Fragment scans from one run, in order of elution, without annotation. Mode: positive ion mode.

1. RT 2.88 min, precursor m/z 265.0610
- 124.0445 / 22
- 136.0527 / 31
- 136.0625 / 50
- 136.0904 / 20
- 138.0118 / 16
- 147.0448 / 22
- 147.0919 / 26
- 148.0956 / 17
- 163.0333 / 29
- 166.0003 / 13
- 166.0103 / 11
- 181.0410 / 14
- 182.0090 / 42
- 182.8889 / 21
- 182.9788 / 14
- 197.0131 / 28
- 197.1098 / 15
- 204.9476 / 24
- 206.0368 / 49
- 206.0496 / 19
- 207.0479 / 41
- 209.9943 / 100
- 220.0436 / 18
- 222.9569 / 11
- 223.0240 / 14
- 223.0543 / 14
- 224.0084 / 11
- 224.0468 / 18
- 225.0747 / 12
- 227.0182 / 19
- 227.0461 / 55
- 230.0761 / 15
- 247.0665 / 12
- 248.1263 / 21
- 249.0535 / 20
- 250.1047 / 11

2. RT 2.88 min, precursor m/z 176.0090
- 82.0698 / 8
- 93.9770 / 8
- 94.9661 / 10
- 96.9617 / 100
- 97.9606 / 9
- 107.0500 / 14
- 108.0497 / 9
- 117.0355 / 15
- 119.0425 / 11
- 122.9816 / 7
- 128.9501 / 23
- 130.0670 / 30
- 131.0694 / 17
- 132.0777 / 6
- 135.9990 / 10
- 137.0703 / 39
- 137.9861 / 28
- 138.0146 / 6
- 140.0225 / 6
- 145.0260 / 8
- 145.0336 / 13
- 146.0331 / 10
- 148.0690 / 8
- 149.0562 / 7
- 151.0365 / 6
- 151.0794 / 6
- 158.0594 / 24
- 158.0748 / 15
- 159.0652 / 7
- 160.0426 / 13
- 161.0706 / 64
- 162.0544 / 6
- 174.0478 / 16

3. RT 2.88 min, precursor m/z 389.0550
- 123.1154 / 4
- 143.9829 / 3
- 145.0417 / 4
- 181.0450 / 3
- 228.0834 / 3
- 244.0581 / 3
- 255.0915 / 4
- 306.9941 / 4
- 313.0849 / 3
- 329.0860 / 4
- 331.0872 / 100
- 332.0934 / 9
- 349.0243 / 6
- 349.0822 / 4
- 349.1058 / 6
- 350.9944 / 3
- 351.0195 / 30
- 351.0993 / 6
- 351.1300 / 4
- 352.0187 / 5
- 372.0817 / 4

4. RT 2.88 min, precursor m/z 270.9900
- 75.9515 / 22
- 123.0799 / 20
- 132.1053 / 51
- 146.0882 / 48
- 151.0415 / 49
- 167.0051 / 21
- 181.0720 / 20
- 184.1006 / 28
- 190.9683 / 26
- 199.0155 / 23
- 211.0925 / 37
- 211.9939 / 20
- 212.0871 / 27
- 213.1041 / 29
- 214.0307 / 24
- 224.0830 / 25
- 229.0595 / 55
- 229.0728 / 24
- 230.1294 / 100
- 231.0383 / 30
- 231.0695 / 25
- 232.0126 / 18
- 233.0306 / 18
- 233.0854 / 19
- 234.0316 / 74
- 239.1119 / 19
- 240.0336 / 88
- 240.0649 / 18
- 243.0821 / 22
- 245.1214 / 17
- 246.1344 / 19
- 252.0348 / 23
- 253.0406 / 39
- 253.0941 / 23
- 255.1139 / 19

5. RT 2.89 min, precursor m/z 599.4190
- 84.0803 / 4
- 102.0919 / 4
- 115.0395 / 4
- 159.0655 / 19
- 184.1699 / 35
- 185.1736 / 4
- 202.1063 / 10
- 216.1232 / 100
- 217.1252 / 10
- 242.1382 / 9
- 298.1972 / 6
- 299.2039 / 4
- 302.1976 / 21
- 324.2136 / 3
- 459.2715 / 4
- 467.3450 / 13
- 499.3010 / 43
- 500.3054 / 13
- 501.3122 / 4

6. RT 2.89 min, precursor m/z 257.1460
- 70.0673 / 24
- 84.0795 / 5
- 102.0953 / 21
- 107.0480 / 11
- 107.0567 / 4
- 116.1055 / 44
- 119.0504 / 6
- 123.1185 / 36
- 133.0002 / 5
- 133.0090 / 6
- 136.0751 / 100
- 136.9921 / 5
- 145.0525 / 19
- 147.0458 / 8
- 154.0744 / 11
- 155.0830 / 18
- 169.1036 / 5
- 175.0128 / 4
- 176.9598 / 12
- 177.9647 / 7
- 188.1051 / 9
- 196.0527 / 6
- 197.0393 / 6
- 197.0751 / 5
- 202.1089 / 11
- 218.0122 / 5
- 218.0548 / 6
- 233.1153 / 5
- 233.1287 / 26
- 239.0825 / 5

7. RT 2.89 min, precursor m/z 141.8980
- 60.9892 / 29
- 78.9985 / 9
- 100.9595 / 5
- 101.0408 / 3
- 102.0125 / 100
- 103.0134 / 6
- 103.0533 / 4
- 103.9531 / 22
- 113.0300 / 3
- 115.0547 / 8
- 116.0489 / 4
- 117.0575 / 11
- 117.0732 / 9
- 120.0242 / 7
- 125.0245 / 5
- 127.0573 / 3

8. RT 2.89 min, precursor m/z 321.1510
- 99.0026 / 4
- 115.0884 / 5
- 128.1193 / 9
- 145.0311 / 6
- 165.9594 / 8
- 177.0567 / 14
- 191.9748 / 8
- 192.9828 / 39
- 193.9877 / 100
- 194.9866 / 8
- 195.0139 / 5
- 209.0027 / 5
- 209.0220 / 4
- 210.9960 / 10
- 216.9994 / 4
- 221.9997 / 7
- 235.0003 / 7
- 237.9794 / 10
- 238.9183 / 5
- 238.9864 / 15
- 242.9250 / 5
- 247.1418 / 7
- 248.1290 / 10
- 259.0847 / 6
- 276.0537 / 10
- 276.0799 / 5
- 278.9881 / 6
- 280.0386 / 11
- 280.9733 / 14
- 281.0556 / 5
- 281.0992 / 10
- 282.9846 / 9
- 290.1556 / 5
- 303.1361 / 5
- 304.1684 / 4
- 305.9895 / 12

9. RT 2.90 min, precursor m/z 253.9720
- 81.0729 / 10
- 116.1062 / 100
- 123.1183 / 40
- 124.1187 / 11
- 165.1070 / 7
- 169.0066 / 12
- 175.9633 / 9
- 181.0537 / 8
- 193.1405 / 9
- 194.0690 / 10
- 194.9575 / 7
- 195.9497 / 6
- 196.0284 / 9
- 202.1131 / 10
- 205.1088 / 8
- 210.0215 / 16
- 210.0809 / 12
- 211.0653 / 8
- 212.0468 / 10
- 212.9999 / 46
- 213.0519 / 7
- 213.0654 / 7
- 214.0082 / 9
- 215.0464 / 17
- 217.0119 / 13
- 235.0579 / 8
- 237.0988 / 12
- 238.0408 / 8
- 239.1176 / 20

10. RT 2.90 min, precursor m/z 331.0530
- 121.0683 / 16
- 123.1194 / 21
- 127.0992 / 17
- 134.0636 / 14
- 144.0701 / 44
- 157.0777 / 26
- 188.0072 / 19
- 199.0959 / 15
- 200.1259 / 15
- 203.9741 / 15
- 211.0532 / 14
- 214.0853 / 27
- 218.0389 / 15
- 228.1234 / 18
- 230.1197 / 20
- 238.0170 / 15
- 243.1055 / 22
- 247.0597 / 16
- 249.0736 / 23
- 254.8647 / 16
- 257.9640 / 17
- 267.1127 / 14
- 268.1061 / 40
- 275.0568 / 100
- 290.0348 / 15
- 291.0074 / 55
- 291.0427 / 18
- 292.0287 / 18
- 312.0821 / 14
- 313.1222 / 16
- 313.9926 / 21
- 316.0436 / 14
- 316.1636 / 17

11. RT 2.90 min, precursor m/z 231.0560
- 84.0467 / 27
- 123.1135 / 33
- 148.9097 / 42
- 149.9114 / 22
- 150.0488 / 31
- 166.0173 / 45
- 175.0826 / 52
- 176.0860 / 23
- 178.0257 / 41
- 186.0914 / 39
- 188.0729 / 25
- 188.1077 / 38
- 189.0454 / 28
- 189.1438 / 23
- 189.9360 / 24
- 191.0059 / 33
- 192.9738 / 23
- 193.0065 / 100
- 193.9930 / 37
- 203.0696 / 26
- 204.1226 / 33
- 205.0711 / 27
- 214.0771 / 49
- 215.0465 / 43
- 215.0800 / 27
- 216.0250 / 24
- 216.0643 / 32
- 216.0847 / 27
- 218.0719 / 22
- 231.0573 / 27

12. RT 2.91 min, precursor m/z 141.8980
- 60.9867 / 12
- 69.0353 / 4
- 100.9626 / 3
- 102.0136 / 100
- 103.0536 / 6
- 103.9558 / 14
- 115.0489 / 6
- 118.0745 / 5
- 120.0239 / 7
- 126.0006 / 9

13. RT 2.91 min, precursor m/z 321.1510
- 165.9590 / 9
- 179.9731 / 8
- 182.0443 / 7
- 190.9836 / 7
- 191.9739 / 8
- 192.9820 / 95
- 193.9910 / 100
- 194.9836 / 15
- 194.9968 / 14
- 196.0058 / 12
- 196.9833 / 8
- 201.8641 / 16
- 234.9981 / 10
- 235.0191 / 9
- 237.0116 / 9
- 237.9819 / 26
- 239.9990 / 8
- 246.0751 / 8
- 256.0979 / 9
- 260.0867 / 8
- 261.0517 / 9
- 278.9886 / 7
- 279.0053 / 22
- 279.9948 / 9
- 280.0282 / 9
- 280.0441 / 9
- 280.0667 / 17
- 281.0810 / 7
- 282.9790 / 9
- 283.1131 / 10
- 292.1492 / 11
- 304.0888 / 8
- 305.1065 / 11
- 305.9987 / 21
- 306.0832 / 8
- 308.0704 / 7

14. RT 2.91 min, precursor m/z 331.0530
- 109.0299 / 25
- 123.1178 / 34
- 130.0555 / 26
- 167.0461 / 25
- 169.0764 / 21
- 181.0583 / 32
- 204.0864 / 30
- 204.9734 / 47
- 216.0833 / 100
- 216.0932 / 65
- 222.0143 / 25
- 238.8840 / 31
- 243.0462 / 41
- 247.9993 / 27
- 248.8941 / 21
- 249.9823 / 50
- 250.1119 / 36
- 250.1688 / 22
- 251.9820 / 24
- 254.8673 / 29
- 258.0936 / 53
- 261.0671 / 38
- 267.1150 / 27
- 268.0527 / 27
- 275.0567 / 65
- 286.0563 / 28
- 286.0759 / 27
- 287.0763 / 37
- 289.0801 / 43
- 292.0573 / 27
- 293.0832 / 21
- 294.0385 / 30
- 297.0861 / 35
- 305.9987 / 35
- 314.0605 / 24
- 317.0981 / 24

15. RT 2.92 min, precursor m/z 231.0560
- 122.0799 / 5
- 145.0151 / 9
- 147.0195 / 5
- 148.9131 / 12
- 149.0201 / 45
- 150.0455 / 5
- 159.0693 / 4
- 165.0117 / 20
- 171.0625 / 10
- 175.9978 / 4
- 187.1324 / 4
- 188.0781 / 7
- 189.0666 / 6
- 190.0239 / 5
- 190.9992 / 4
- 191.0259 / 8
- 192.9722 / 10
- 193.0070 / 100
- 194.0003 / 9
- 194.0252 / 6
- 197.0383 / 6
- 200.1379 / 4
- 203.0907 / 4
- 211.0221 / 26
- 213.0438 / 7
- 213.0911 / 4
- 215.0393 / 11
- 217.0756 / 6
- 217.1041 / 8
- 219.0277 / 4
- 224.0742 / 4
- 229.0991 / 4

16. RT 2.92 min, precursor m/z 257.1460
- 81.0685 / 6
- 84.0794 / 15
- 102.0960 / 6
- 116.1063 / 100
- 117.1121 / 12
- 123.1181 / 43
- 124.1195 / 8
- 134.0058 / 3
- 142.1172 / 5
- 142.1268 / 5
- 157.9545 / 4
- 158.0588 / 8
- 173.0206 / 4
- 176.9627 / 38
- 194.9778 / 4
- 197.0361 / 3
- 198.1840 / 5
- 199.9354 / 3
- 215.0492 / 14
- 216.0655 / 5
- 216.9797 / 4
- 217.9859 / 11
- 217.9973 / 5
- 218.0797 / 4
- 219.0048 / 8
- 225.1306 / 4
- 232.0992 / 4
- 238.0634 / 3
- 241.1416 / 5
- 243.0441 / 10

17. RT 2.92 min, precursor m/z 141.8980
- 60.9883 / 33
- 69.0332 / 3
- 100.9616 / 4
- 102.0135 / 100
- 102.0360 / 4
- 103.0198 / 5
- 117.0267 / 4
- 117.0748 / 6
- 120.0202 / 14
- 120.0289 / 3
- 125.0284 / 5
- 126.0268 / 9
- 126.0409 / 10
- 134.0437 / 7
- 140.0597 / 3

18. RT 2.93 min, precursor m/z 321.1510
- 96.9382 / 25
- 115.0420 / 26
- 128.0900 / 52
- 162.0972 / 37
- 162.1071 / 46
- 164.0690 / 37
- 182.0142 / 29
- 192.9811 / 49
- 193.9909 / 99
- 194.9980 / 28
- 202.1058 / 100
- 210.9485 / 31
- 223.0574 / 25
- 229.0501 / 33
- 233.9013 / 30
- 235.0119 / 31
- 237.9809 / 26
- 240.0054 / 32
- 256.0762 / 55
- 259.0269 / 42
- 259.9951 / 28
- 263.0487 / 45
- 276.0833 / 35
- 277.0703 / 24
- 278.0482 / 28
- 279.0342 / 34
- 280.0459 / 70
- 280.1348 / 26
- 283.0280 / 61
- 294.0631 / 38
- 302.0621 / 27
- 302.1005 / 30
- 303.0198 / 33
- 303.0759 / 35
- 304.0686 / 26
- 304.1478 / 71

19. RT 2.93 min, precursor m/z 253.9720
- 76.0758 / 10
- 95.0814 / 14
- 102.0899 / 22
- 116.1069 / 100
- 123.1109 / 21
- 123.1188 / 61
- 142.1212 / 13
- 154.0519 / 11
- 157.0751 / 11
- 169.0053 / 10
- 189.0099 / 9
- 193.0610 / 11
- 195.0322 / 16
- 195.0897 / 19
- 196.0150 / 10
- 196.0946 / 10
- 197.0354 / 13
- 198.1884 / 9
- 202.1105 / 16
- 204.0062 / 9
- 211.0507 / 8
- 211.9951 / 12
- 212.9881 / 25
- 213.0002 / 26
- 214.9682 / 8
- 215.0474 / 32
- 216.0908 / 13
- 229.0962 / 11
- 238.0715 / 20

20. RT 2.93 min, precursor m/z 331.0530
- 110.9522 / 26
- 124.0000 / 45
- 157.8729 / 25
- 197.0468 / 28
- 202.1160 / 28
- 203.9765 / 31
- 204.0891 / 36
- 208.9827 / 28
- 210.0349 / 26
- 215.0439 / 49
- 216.0869 / 82
- 225.9952 / 50
- 236.0269 / 32
- 242.0592 / 27
- 247.0348 / 26
- 247.0619 / 33
- 250.9625 / 64
- 258.0978 / 90
- 259.1032 / 28
- 267.0199 / 28
- 267.0695 / 26
- 275.0198 / 31
- 275.0635 / 32
- 283.1073 / 25
- 285.0787 / 39
- 287.0391 / 36
- 291.0928 / 100
- 302.2910 / 29
- 305.1004 / 32
- 312.0581 / 34
- 313.1248 / 56
- 314.0983 / 90
- 315.1167 / 26
- 317.1703 / 27
- 320.0736 / 34
- 323.9180 / 26

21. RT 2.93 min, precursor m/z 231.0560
- 127.9605 / 12
- 144.0475 / 11
- 148.9108 / 18
- 149.0095 / 47
- 149.0210 / 44
- 153.0557 / 22
- 164.0490 / 9
- 167.0185 / 9
- 170.9569 / 10
- 174.1290 / 17
- 178.0856 / 9
- 187.0537 / 13
- 192.0197 / 13
- 193.0088 / 100
- 193.0513 / 22
- 197.0370 / 20
- 202.0882 / 14
- 203.1129 / 20
- 212.0861 / 21
- 213.0432 / 11
- 213.0985 / 11
- 214.0776 / 11
- 214.1509 / 9
- 215.0490 / 9
- 215.0820 / 18
- 217.0753 / 9
- 218.0693 / 15

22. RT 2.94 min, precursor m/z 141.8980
- 60.9853 / 10
- 100.0505 / 5
- 101.0214 / 3
- 102.0142 / 100
- 103.0573 / 6
- 103.9530 / 5
- 119.0597 / 3
- 120.0221 / 5
- 125.9985 / 4

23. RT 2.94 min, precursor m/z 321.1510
- 89.0641 / 88
- 102.0933 / 60
- 136.0611 / 82
- 137.1234 / 52
- 145.0514 / 60
- 162.1023 / 96
- 163.0281 / 44
- 164.8648 / 35
- 184.0281 / 35
- 189.9156 / 59
- 197.0251 / 35
- 215.2340 / 51
- 233.0920 / 57
- 237.0358 / 67
- 239.0011 / 41
- 239.9966 / 40
- 242.0482 / 46
- 257.0944 / 39
- 262.1101 / 37
- 266.0151 / 34
- 273.0235 / 38
- 277.7103 / 52
- 279.0424 / 41
- 279.0810 / 76
- 279.9930 / 38
- 280.0355 / 64
- 281.0504 / 37
- 282.0442 / 51
- 283.0220 / 34
- 284.1874 / 35
- 303.1454 / 100
- 304.1508 / 74
- 305.1019 / 60
- 307.0958 / 48
- 311.8214 / 39
- 319.0707 / 35

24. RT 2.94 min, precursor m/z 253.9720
- 81.0736 / 23
- 102.0921 / 45
- 110.0950 / 19
- 116.1113 / 33
- 123.1181 / 58
- 124.1166 / 20
- 128.1081 / 20
- 131.0573 / 28
- 157.0772 / 98
- 180.0068 / 19
- 195.0866 / 100
- 197.0408 / 22
- 202.1104 / 22
- 210.0740 / 23
- 212.0581 / 55
- 212.2065 / 17
- 212.9987 / 70
- 215.0540 / 66
- 215.9910 / 17
- 223.0758 / 29
- 225.1272 / 17
- 227.0854 / 17
- 227.1010 / 31
- 228.1150 / 80
- 229.1194 / 18
- 233.0619 / 17
- 237.0997 / 17
- 238.0722 / 32

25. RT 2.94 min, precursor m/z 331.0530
- 136.9998 / 25
- 137.0639 / 33
- 142.1200 / 30
- 143.1059 / 20
- 190.1075 / 20
- 193.0477 / 20
- 198.0685 / 25
- 203.0287 / 19
- 211.8805 / 28
- 215.0453 / 19
- 225.0871 / 21
- 228.0141 / 25
- 230.1027 / 24
- 231.9235 / 28
- 247.0684 / 44
- 248.0557 / 29
- 250.0424 / 45
- 250.0549 / 58
- 251.0007 / 55
- 251.0154 / 18
- 251.0438 / 42
- 255.0994 / 20
- 267.1200 / 20
- 289.0145 / 31
- 290.0638 / 55
- 291.0099 / 20
- 291.0292 / 22
- 291.1094 / 20
- 293.0443 / 23
- 293.0638 / 75
- 313.0984 / 63
- 313.1206 / 100
- 315.0431 / 22
- 315.0968 / 42
- 316.0755 / 25
- 317.0591 / 30

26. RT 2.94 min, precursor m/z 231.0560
- 148.9088 / 6
- 148.9187 / 20
- 149.0244 / 8
- 149.9670 / 11
- 150.0224 / 6
- 153.0524 / 30
- 156.0779 / 6
- 183.0834 / 11
- 183.0934 / 38
- 189.9326 / 11
- 189.9447 / 6
- 190.0247 / 16
- 190.0581 / 7
- 191.0299 / 25
- 191.0535 / 9
- 192.0304 / 9
- 193.0091 / 49
- 194.0253 / 18
- 195.9948 / 8
- 201.0482 / 11
- 202.0603 / 11
- 206.0806 / 10
- 207.9231 / 11
- 212.0898 / 100
- 215.0594 / 7
- 216.1688 / 8
- 219.0878 / 10
- 231.0545 / 11

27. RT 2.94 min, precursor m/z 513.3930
- 162.0612 / 7
- 241.9807 / 8
- 280.9833 / 19
- 319.0996 / 10
- 321.0710 / 7
- 326.8978 / 8
- 335.1212 / 16
- 344.0201 / 10
- 345.0544 / 11
- 347.0736 / 9
- 384.0470 / 9
- 389.0299 / 10
- 396.1181 / 9
- 408.0410 / 15
- 409.0718 / 9
- 409.1403 / 8
- 413.0825 / 9
- 413.1665 / 8
- 421.0481 / 7
- 421.9617 / 8
- 451.1002 / 14
- 468.0610 / 8
- 469.1024 / 11
- 469.1965 / 8
- 473.1171 / 13
- 478.1611 / 8
- 486.1817 / 9
- 494.1948 / 11
- 495.0778 / 8
- 495.3207 / 12
- 495.3412 / 18
- 497.1297 / 7
- 498.1082 / 12
- 498.1565 / 8
- 499.1585 / 8
- 513.3897 / 100

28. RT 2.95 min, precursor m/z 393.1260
- 95.0472 / 5
- 111.0487 / 6
- 166.0743 / 4
- 182.9759 / 5
- 204.0930 / 6
- 205.9869 / 5
- 216.0882 / 68
- 217.0875 / 7
- 230.1005 / 9
- 240.0898 / 16
- 241.0950 / 6
- 246.0978 / 5
- 258.0531 / 6
- 262.0247 / 4
- 300.1085 / 96
- 301.1093 / 18
- 331.9696 / 8
- 333.0864 / 4
- 333.1293 / 8
- 343.1138 / 9
- 346.0561 / 8
- 359.1170 / 100
- 360.1124 / 4
- 360.1309 / 7
- 361.1216 / 5
- 375.1462 / 19
- 377.1266 / 28
- 378.1274 / 23

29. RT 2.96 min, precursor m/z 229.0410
- 147.9588 / 4
- 148.9115 / 5
- 159.0917 / 4
- 167.0639 / 3
- 175.0449 / 3
- 182.0840 / 12
- 183.0647 / 8
- 187.9982 / 3
- 189.0113 / 5
- 190.0271 / 6
- 210.0069 / 4
- 211.0867 / 100
- 212.0322 / 5
- 212.0898 / 6
- 212.1082 / 4
- 213.1077 / 8
- 214.0757 / 9
- 215.0810 / 4

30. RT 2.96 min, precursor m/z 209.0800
- 108.0399 / 11
- 108.0480 / 13
- 119.0519 / 8
- 122.0910 / 11
- 122.1013 / 10
- 126.9461 / 9
- 127.0355 / 6
- 147.0418 / 9
- 147.0889 / 12
- 148.0490 / 9
- 149.1074 / 30
- 150.0941 / 28
- 165.0141 / 10
- 165.1070 / 7
- 165.9993 / 7
- 166.1093 / 6
- 167.0098 / 7
- 167.9951 / 6
- 169.0094 / 6
- 169.0494 / 7
- 171.0225 / 5
- 181.0827 / 6
- 182.0851 / 12
- 183.0877 / 23
- 189.9706 / 8
- 192.0061 / 7
- 192.0646 / 21
- 192.0749 / 7
- 192.1128 / 100
- 192.9952 / 12
- 193.1149 / 13
- 193.9956 / 8

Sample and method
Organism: Lecanicillium psalliotae
Instrument: Xevo TQ MS
Medium: oats
Strain: H35
Study: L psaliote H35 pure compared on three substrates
